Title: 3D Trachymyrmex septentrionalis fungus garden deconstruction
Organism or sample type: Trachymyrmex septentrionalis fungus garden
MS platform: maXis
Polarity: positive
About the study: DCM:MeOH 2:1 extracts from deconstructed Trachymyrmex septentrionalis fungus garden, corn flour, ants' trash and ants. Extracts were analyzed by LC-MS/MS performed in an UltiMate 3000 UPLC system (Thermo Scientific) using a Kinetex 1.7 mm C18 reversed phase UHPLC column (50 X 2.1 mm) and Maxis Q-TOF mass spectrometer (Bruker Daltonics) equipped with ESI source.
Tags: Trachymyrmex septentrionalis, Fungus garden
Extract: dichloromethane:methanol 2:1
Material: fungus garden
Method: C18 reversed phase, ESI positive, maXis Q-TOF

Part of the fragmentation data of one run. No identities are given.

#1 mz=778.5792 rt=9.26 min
184.0719/1%  219.1771/1%  348.2867/1%  496.3219/1%  497.3190/1%  778.5801/100%

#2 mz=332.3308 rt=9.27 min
95.0867/4%  96.8915/3%  106.0680/29%  107.0732/12%  120.0766/3%  132.0889/3%
136.1161/4%  162.0775/2%  177.1550/3%  194.9980/3%  228.1018/3%  272.1685/2%
317.3070/17%  318.3041/4%  332.3294/100%

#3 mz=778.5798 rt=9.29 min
111.0834/1%  135.1189/2%  163.1183/1%  179.1050/2%  184.0744/9%  199.1093/1%
203.0594/2%  219.1740/5%  226.0458/1%  227.1367/1%  283.1501/1%  290.3418/1%
299.0572/2%  300.0527/1%  323.2032/1%  334.2796/1%  353.2338/1%  354.3819/2%
354.4188/1%  356.0791/2%  359.0403/2%  363.2252/1%  365.2371/1%  409.1991/2%
439.3302/2%  485.3324/1%  496.3101/2%  518.4318/1%  570.4128/1%  706.6260/2%
707.6188/4%  708.6566/2%  713.5107/1%  775.5308/2%  775.6010/3%  778.5776/100%

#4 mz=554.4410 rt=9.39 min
115.0418/10%  123.0962/5%  123.1192/41%  124.1220/17%  137.1341/13%  138.1270/20%
139.1414/5%  161.1351/7%  219.1788/12%  240.2345/5%  243.2074/5%  247.2458/5%
250.2328/5%  252.2425/5%  253.2439/5%  267.2649/6%  272.2876/5%  282.3014/4%
296.3314/57%  297.3394/7%  299.0742/7%  300.3239/6%  314.3019/7%  353.3595/5%
356.3868/7%  443.2732/6%  477.9820/5%  501.3687/5%  514.5050/5%  514.9978/5%
534.5585/9%  534.6045/12%  535.6013/6%  551.5959/51%  552.5268/4%  552.6157/100%

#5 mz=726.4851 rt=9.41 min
119.0901/5%  145.1014/5%  184.1751/7%  193.0856/5%  195.0651/5%  195.1371/12%
211.1043/5%  252.2793/8%  276.2762/7%  280.2954/5%  282.2756/11%  293.1301/5%
299.1032/5%  347.1737/10%  383.1574/5%  396.2992/6%  411.3787/5%  416.3683/6%
441.2934/5%  479.2332/5%  480.2580/5%  511.2835/6%  535.2976/15%  536.2974/9%
567.3196/13%  591.3665/23%  592.3704/14%  593.3743/7%  647.4217/100%  648.4203/68%
649.4237/22%  650.4605/5%  657.2596/5%  685.4309/11%  686.3811/5%  723.5860/5%

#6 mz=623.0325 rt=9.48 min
125.9933/5%  204.9751/4%  248.9137/3%  274.9332/3%  287.9442/7%  289.9388/4%
290.9271/3%  291.9381/5%  309.9516/3%  311.9470/4%  329.9593/6%  331.9560/9%
333.9508/5%  336.9498/4%  343.2238/3%  351.9565/8%  353.9498/5%  354.9433/4%
373.9659/4%  391.9770/4%  393.9708/18%  413.9763/12%  415.9712/13%  416.9736/4%
455.9877/20%  457.9802/7%  475.9936/17%  477.9875/37%  478.9878/4%  538.0128/4%
540.0065/95%  541.0068/11%  558.0175/30%  559.0231/4%  620.7075/12%  623.0322/100%

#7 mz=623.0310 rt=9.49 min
183.1396/6%  245.9384/4%  268.2981/5%  269.9446/5%  274.9353/4%  289.9468/7%
290.0031/6%  290.9293/7%  291.9400/4%  329.9593/4%  331.9532/10%  332.9398/4%
343.2207/6%  349.9610/4%  351.9612/7%  373.9619/6%  393.9718/23%  395.9598/4%
413.9766/15%  415.9772/13%  455.9888/22%  457.9830/7%  475.9933/25%  477.9901/41%
478.9900/4%  540.0059/97%  541.0043/14%  558.0168/30%  620.7114/17%  621.4258/5%
623.0321/100%

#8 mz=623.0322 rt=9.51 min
204.9748/4%  245.9398/4%  247.9335/4%  267.9383/4%  269.9345/6%  287.9462/6%
289.9412/7%  290.9280/3%  291.9425/4%  292.9215/4%  309.9531/5%  311.9499/5%
329.9580/8%  331.9527/15%  332.9374/4%  351.9603/9%  353.9507/4%  373.9684/8%
391.9784/4%  393.9701/30%  411.9827/4%  413.9771/16%  415.9715/17%  455.9897/19%
457.9870/5%  475.9923/28%  476.9941/4%  477.9896/38%  478.9901/5%  540.0057/100%
541.0024/9%  558.0152/33%  559.0259/5%  620.7066/18%  621.3959/6%  623.0317/93%

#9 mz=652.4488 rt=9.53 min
207.1279/2%  251.0437/1%  327.0763/3%  328.3559/1%  383.1385/10%  384.1478/4%
439.2020/36%  440.1624/1%  440.2041/15%  441.2126/1%  460.2967/1%  495.1863/2%
495.2652/100%  496.2674/29%  497.2696/5%  551.3282/72%  552.2451/1%  552.3311/25%
553.3371/6%  607.3915/24%  608.3896/12%  609.3985/3%  648.7321/1%  649.4617/1%
649.7474/4%  650.5693/1%

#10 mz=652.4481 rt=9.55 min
307.1108/1%  327.0858/2%  383.1405/10%  384.1428/2%  439.2024/35%  440.2050/11%
441.2054/2%  495.2650/100%  496.2688/30%  497.2723/4%  551.3279/50%  552.3323/21%
553.3304/2%  607.3917/21%  608.3960/9%  609.4009/2%  649.4224/1%  649.7389/1%

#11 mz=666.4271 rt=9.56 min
133.1013/2%  177.1679/2%  179.1419/2%  191.1430/2%  205.1941/2%  207.1386/2%
208.1737/2%  282.2815/3%  295.2979/2%  325.2013/2%  327.0757/5%  383.1383/13%
384.1401/3%  439.2009/42%  440.2105/10%  476.3658/2%  480.2405/2%  495.2658/100%
496.2705/38%  497.2722/8%  551.3306/56%  552.3297/18%  553.3315/4%  589.5344/2%
589.6068/2%  607.3967/11%  608.3986/10%  610.4031/2%  622.0225/15%  623.0477/3%
629.2769/2%  629.3707/41%  630.3756/2%  663.5228/4%  663.7361/4%  664.7433/6%

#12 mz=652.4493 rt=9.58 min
169.1189/3%  181.1222/3%  230.0929/3%  239.1299/3%  273.2237/4%  285.2672/3%
310.3392/3%  323.2972/3%  338.3792/5%  340.4007/4%  360.0376/3%  383.1409/9%
397.3844/3%  409.3246/3%  439.2012/27%  440.2100/13%  495.0901/4%  495.1979/4%
495.2620/100%  496.2694/30%  497.2721/6%  533.3375/3%  551.3282/54%  552.3329/14%
553.3441/3%  558.3446/3%  589.6183/3%  607.3859/15%  608.4003/9%  609.5089/3%
648.7546/9%  649.4299/4%  649.7398/14%  650.6770/6%  650.7465/12%

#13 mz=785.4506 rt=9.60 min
125.0921/2%  163.1454/1%  172.0266/1%  184.0737/6%  185.0909/1%  191.1398/1%
196.0699/1%  205.0428/1%  207.9972/2%  219.1730/3%  277.1194/1%  319.2215/1%
340.3909/1%  348.1847/1%  367.2457/1%  449.3387/1%  455.1130/1%  467.3732/1%
490.3638/1%  543.3844/1%  581.3964/1%  633.3304/1%  671.4969/1%  702.4400/1%
729.4649/1%  735.5084/1%  739.4549/1%  768.4415/1%  781.5877/1%  782.2033/1%
783.1931/1%  783.4827/1%  783.5778/1%  785.4534/100%

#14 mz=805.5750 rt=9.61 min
124.0893/10%  216.1510/14%  217.1566/6%  219.1741/21%  220.1766/4%  305.1890/16%
306.1950/8%  347.2390/4%  349.2501/4%  509.3382/14%  510.3554/6%  511.3566/46%
512.3621/16%  513.3649/4%  553.3997/17%  554.4014/4%  555.4152/5%  556.4222/4%
566.4076/5%  567.4218/11%  568.4234/39%  569.4245/13%  570.4297/5%  619.3235/6%
675.3709/6%  707.4091/3%  715.4937/4%  716.5103/4%  731.4373/6%  732.4354/3%
757.5505/8%  772.5792/100%  773.5834/48%  774.5797/18%  775.5846/4%  805.5754/13%

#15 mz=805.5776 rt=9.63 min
177.1301/4%  216.1538/6%  217.1570/10%  219.1738/30%  220.1734/7%  292.1715/5%
293.1809/5%  305.1883/21%  306.1935/5%  481.3087/4%  507.1925/5%  509.3456/23%
510.3428/7%  511.3606/47%  512.3598/12%  513.3640/5%  527.3579/8%  553.4008/13%
554.4147/8%  555.4074/5%  565.3998/5%  567.4105/11%  568.4283/27%  569.4250/10%
715.5123/7%  716.5068/9%  731.4389/4%  731.5035/6%  732.4541/5%  732.5064/7%
757.5615/9%  758.5623/6%  772.5745/100%  773.5832/55%  774.5974/15%  805.5807/26%

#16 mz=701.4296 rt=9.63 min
135.1157/5%  149.1278/7%  221.1897/5%  223.0613/11%  244.1451/10%  248.1504/8%
258.1574/5%  265.1778/6%  276.1227/7%  318.2144/5%  497.5186/6%  530.3924/6%
645.3606/7%  699.4918/7%  701.4254/100%

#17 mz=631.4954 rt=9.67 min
324.2106/1%  342.2197/1%  362.1883/4%  418.2487/21%  419.2529/6%  474.3114/100%
475.3148/29%  476.3194/5%  530.3740/65%  531.3781/24%  532.3807/5%  586.4366/39%
587.4413/15%  588.4426/2%

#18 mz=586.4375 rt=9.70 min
174.0343/1%  226.1001/2%  230.0885/1%  247.0254/1%  265.0741/1%  282.1563/3%
286.1543/1%  306.1250/5%  324.2024/1%  342.2178/3%  343.2195/1%  362.1872/22%
363.1915/3%  418.2490/44%  419.2528/11%  420.2609/2%  427.2491/5%  428.2501/2%
474.3122/100%  475.3147/31%  476.3209/6%  530.3207/2%  530.3740/30%  531.3766/8%
532.3802/2%  558.0162/1%  583.5012/2%  586.4398/6%

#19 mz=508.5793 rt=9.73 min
119.0546/1%  149.0656/1%  157.0653/1%  207.1929/1%  254.2499/2%  255.2505/1%
256.2602/4%  256.2993/4%  257.3008/1%  265.1102/1%  267.2695/2%  271.2750/1%
273.2659/1%  276.2688/1%  282.2737/1%  282.3170/1%  284.2917/1%  284.3248/2%
316.2972/3%  338.3758/3%  339.3731/1%  341.2722/2%  356.3902/18%  357.3906/4%
366.3391/1%  396.4141/1%  462.3885/1%  463.3893/1%  467.3799/1%  480.3755/2%
481.3873/1%  505.3361/1%  506.3877/1%  506.5089/1%  506.5569/3%  508.5789/100%

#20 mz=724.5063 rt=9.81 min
111.0278/5%  123.1208/5%  123.9481/5%  161.1363/7%  179.0808/6%  206.1616/6%
233.1896/5%  277.0658/5%  282.1682/5%  307.1097/9%  366.4100/5%  439.2047/6%
440.1771/7%  455.1918/27%  456.2066/5%  495.2642/14%  496.2796/8%  511.1960/9%
511.2633/100%  512.2598/31%  513.2634/9%  551.3179/9%  567.3240/93%  568.3311/25%
607.3865/16%  608.4009/5%  623.3169/9%  623.3892/73%  624.3366/9%  624.3879/35%
625.3896/15%  626.3820/7%  657.5722/5%  663.4330/5%  685.4239/17%  686.4509/12%

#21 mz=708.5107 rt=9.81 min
124.0821/5%  135.1146/4%  152.1133/4%  245.1549/5%  251.0458/7%  307.1033/13%
317.2139/7%  355.0637/4%  363.1710/48%  363.2712/5%  363.4278/5%  364.1777/6%
383.1351/22%  384.1313/4%  419.1279/5%  419.2378/36%  420.2408/11%  425.2583/5%
439.2032/56%  440.2109/21%  463.3118/6%  475.2938/9%  476.3008/8%  495.2630/100%
496.2690/45%  497.2708/5%  551.3278/85%  552.3298/31%  553.3332/8%  607.3906/55%
608.3485/8%  608.3919/30%  609.3975/11%  663.4465/28%  664.4526/14%  708.5118/5%

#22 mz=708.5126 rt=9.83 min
123.1235/3%  139.1336/3%  186.1095/3%  251.1178/3%  288.1227/4%  307.0759/4%
307.1064/7%  308.1131/6%  327.0775/3%  363.1306/4%  363.1726/40%  364.1736/4%
383.1388/11%  392.4119/3%  419.2343/52%  420.2358/5%  439.2012/74%  440.2101/12%
475.2996/13%  495.1917/4%  495.2692/82%  496.2704/23%  497.2650/5%  551.3296/100%
552.3314/33%  553.3409/7%  554.3240/3%  607.3906/59%  608.3914/16%  609.3922/7%
610.4020/4%  645.4362/3%  663.4582/17%  664.4680/3%  665.4569/3%  705.5159/3%

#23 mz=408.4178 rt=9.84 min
100.0781/22%  131.0902/10%  134.0996/5%  170.1587/4%  177.1676/5%  201.1609/6%
208.1928/5%  209.1149/5%  215.1805/5%  250.1366/4%  264.1614/4%  267.1234/4%
284.3373/5%  310.3391/5%  352.1656/4%  352.3891/5%  366.1703/5%  366.4124/12%
408.4170/100%

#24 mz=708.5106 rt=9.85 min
119.0908/3%  137.1377/2%  138.1283/5%  237.1360/2%  239.0905/2%  255.1254/2%
257.1554/2%  265.0745/2%  296.2129/2%  297.3360/2%  298.3114/2%  363.1714/7%
383.1403/12%  386.2323/2%  419.1946/3%  419.2320/5%  439.2024/48%  440.1614/3%
440.2039/13%  495.1346/2%  495.1822/2%  495.2650/76%  496.2648/17%  497.2721/4%
497.2977/4%  549.3083/2%  551.3267/100%  552.3314/33%  553.3265/6%  607.3903/62%
608.3856/25%  609.3979/6%  663.3590/2%  663.4451/9%  664.4480/8%  665.4612/3%

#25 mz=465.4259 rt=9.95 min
125.1301/2%  142.1223/2%  181.0605/2%  199.0708/2%  214.1297/2%  227.0401/2%
243.2113/2%  314.3421/2%  329.2776/2%  338.2176/2%  338.3819/4%  351.1699/2%
355.3876/2%  383.3988/2%  450.5046/2%  463.3948/4%  465.4255/100%

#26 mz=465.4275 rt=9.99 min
119.0525/2%  121.1038/2%  145.1029/2%  175.1449/2%  186.1051/2%  203.0716/2%
217.1647/2%  237.0801/2%  311.2925/2%  435.3890/2%  450.4763/3%  463.2919/2%
463.3879/3%  465.4277/100%

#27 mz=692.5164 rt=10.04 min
163.0943/2%  298.3399/1%  311.2879/2%  323.2304/1%  353.1646/1%  385.2282/3%
386.2170/2%  403.2386/1%  441.2834/1%  459.3087/1%  479.2697/9%  480.2740/4%
481.2656/3%  482.2610/1%  495.2229/1%  535.3319/100%  536.1717/2%  536.3351/25%
537.3170/12%  538.3068/5%  561.4139/1%  575.4996/1%  591.2841/2%  591.3969/74%
592.3992/24%  593.3801/10%  594.3872/4%  597.4739/1%  598.4799/1%  647.4601/31%
648.4607/19%  649.4531/8%  649.5084/2%  650.4362/3%  651.4612/1%  653.5895/1%

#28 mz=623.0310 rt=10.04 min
208.9665/7%  248.9783/8%  267.9378/8%  269.9349/10%  274.9294/7%  287.9452/8%
288.9229/7%  289.9462/9%  291.9333/7%  300.3262/14%  311.9481/9%  329.9612/7%
331.9537/20%  351.9556/7%  352.9479/7%  353.9521/8%  371.9727/7%  393.9737/20%
395.9670/6%  413.9752/22%  414.9588/6%  415.9757/15%  416.9680/8%  455.9874/30%
457.9832/11%  475.9915/29%  477.9843/51%  478.9798/7%  540.0033/100%  541.0082/17%
542.0087/6%  558.0148/29%  559.0268/11%  620.7021/35%  621.4833/6%  623.0320/83%

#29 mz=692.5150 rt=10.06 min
95.0512/4%  123.1161/3%  124.1111/3%  149.1448/3%  192.0756/3%  223.1933/3%
226.2579/4%  286.2786/3%  312.3182/3%  327.2004/4%  363.2543/4%  381.4059/3%
425.1915/6%  426.1914/4%  456.1764/3%  479.2745/9%  481.2047/4%  481.2476/57%
482.2469/26%  495.2700/22%  496.2815/4%  535.3298/81%  536.3333/31%  537.3107/100%
538.3214/18%  551.3257/13%  591.3896/53%  592.3971/21%  593.3734/69%  594.3797/14%
607.3812/4%  647.4579/14%  648.4664/13%  649.2315/3%  649.4329/29%  650.4444/12%

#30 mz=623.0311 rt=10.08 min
137.1295/5%  186.9658/5%  268.9877/6%  274.9328/5%  287.9488/12%  289.9481/6%
291.9367/5%  292.9150/5%  300.3266/19%  311.9485/8%  329.9629/5%  331.9494/8%
333.9556/8%  351.9651/9%  352.9432/8%  393.9704/20%  413.9799/8%  415.9695/28%
455.9603/12%  455.9917/25%  456.9888/6%  457.9897/9%  475.9919/20%  477.9843/39%
478.9855/5%  540.0074/94%  541.0140/15%  558.0136/32%  559.0358/5%  602.0262/5%
619.6791/5%  620.4814/7%  620.6300/6%  620.7026/52%  621.5027/7%  623.0292/100%

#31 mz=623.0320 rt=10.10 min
163.1508/5%  185.9474/4%  263.9417/4%  269.9388/6%  269.9929/5%  282.3153/6%
288.9336/9%  290.9241/7%  291.9366/7%  300.3277/32%  301.3228/4%  331.9520/21%
333.9543/5%  349.9640/5%  351.9536/4%  353.9585/9%  391.9827/5%  393.9695/44%
394.9768/6%  411.9788/7%  413.9759/24%  415.9778/15%  455.9874/16%  456.9869/5%
457.9910/11%  475.9904/35%  477.9882/51%  478.9973/5%  540.0079/93%  541.0023/6%
558.0127/29%  620.6332/5%  620.7064/52%  621.4144/6%  621.5105/13%  623.0314/100%

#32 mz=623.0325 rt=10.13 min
107.0882/4%  123.1220/4%  137.0984/4%  186.9655/4%  190.9603/4%  254.9288/4%
269.9395/6%  274.9323/5%  282.3202/4%  287.9486/5%  289.9354/6%  290.9184/5%
300.3236/19%  311.9449/6%  331.9192/5%  331.9542/13%  351.9579/10%  353.9580/5%
373.9645/8%  391.9796/6%  393.9728/23%  394.9566/4%  395.9624/7%  413.9782/14%
415.9716/13%  455.9906/19%  475.9901/17%  477.9943/38%  540.0070/76%  541.0093/18%
558.0173/37%  559.0148/5%  604.6293/5%  620.5923/4%  620.7042/48%  623.0305/100%

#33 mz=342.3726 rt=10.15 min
165.0491/5%  170.1870/6%  257.2575/5%  270.2759/6%  340.3479/11%  340.3932/100%

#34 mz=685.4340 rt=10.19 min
685.4343/100%

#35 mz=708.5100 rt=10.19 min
383.1380/2%  439.2014/16%  440.2039/4%  441.2093/1%  495.2635/93%  496.2676/27%
497.2691/6%  551.3262/100%  552.3294/36%  553.3355/7%  607.3893/82%  608.3932/34%
609.3956/8%  663.4523/48%  664.4550/24%  665.4575/6%  708.5115/1%

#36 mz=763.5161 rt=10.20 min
97.0774/2%  98.0761/5%  99.0709/3%  99.0936/4%  100.0727/1%  101.0733/89%
102.0752/11%  102.1293/100%  103.1308/3%  104.1366/1%  481.3674/2%  495.2542/2%
497.2254/1%  551.3271/2%  552.3433/1%  607.3932/4%  663.4565/2%  665.3253/2%
725.3801/1%

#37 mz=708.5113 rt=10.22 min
363.1735/1%  363.2038/1%  383.1433/5%  385.1455/2%  439.1683/2%  439.2068/21%
440.2011/4%  495.2653/100%  496.2678/28%  497.2710/9%  498.2483/1%  498.2808/2%
551.3259/91%  552.3314/35%  553.3344/6%  591.3658/2%  607.2910/2%  607.3932/74%
608.3060/1%  608.3946/25%  609.4058/6%  663.3660/1%  663.4544/42%  663.7318/1%
664.3327/1%  664.4515/16%  665.4500/3%

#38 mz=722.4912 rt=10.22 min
208.1223/1%  383.1339/2%  439.1980/10%  440.2052/6%  495.2649/51%  496.2671/17%
497.2717/3%  551.2615/2%  551.3270/49%  552.3295/21%  553.3471/2%  607.3882/36%
608.4001/16%  609.3900/5%  663.4545/16%  664.4528/7%  665.4448/2%  666.4573/1%
685.4370/100%  686.4424/4%

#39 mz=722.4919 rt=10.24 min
383.1384/1%  439.2021/15%  440.2079/3%  495.2658/52%  496.2684/15%  497.2698/4%
551.3295/58%  552.3317/20%  553.3329/3%  607.3223/2%  607.3915/36%  608.3928/19%
609.3922/3%  663.3825/1%  663.4503/16%  664.4594/7%  665.4134/1%  665.4591/1%
685.4362/100%  686.4352/7%  703.4489/1%

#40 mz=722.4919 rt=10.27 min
383.1382/1%  439.2004/7%  440.2039/2%  495.2652/31%  496.2685/10%  497.2670/2%
551.3268/33%  552.3297/11%  553.3336/2%  607.3890/24%  608.3944/10%  609.3995/2%
663.4529/13%  664.4549/5%  665.4608/1%  685.4344/100%  686.4409/5%
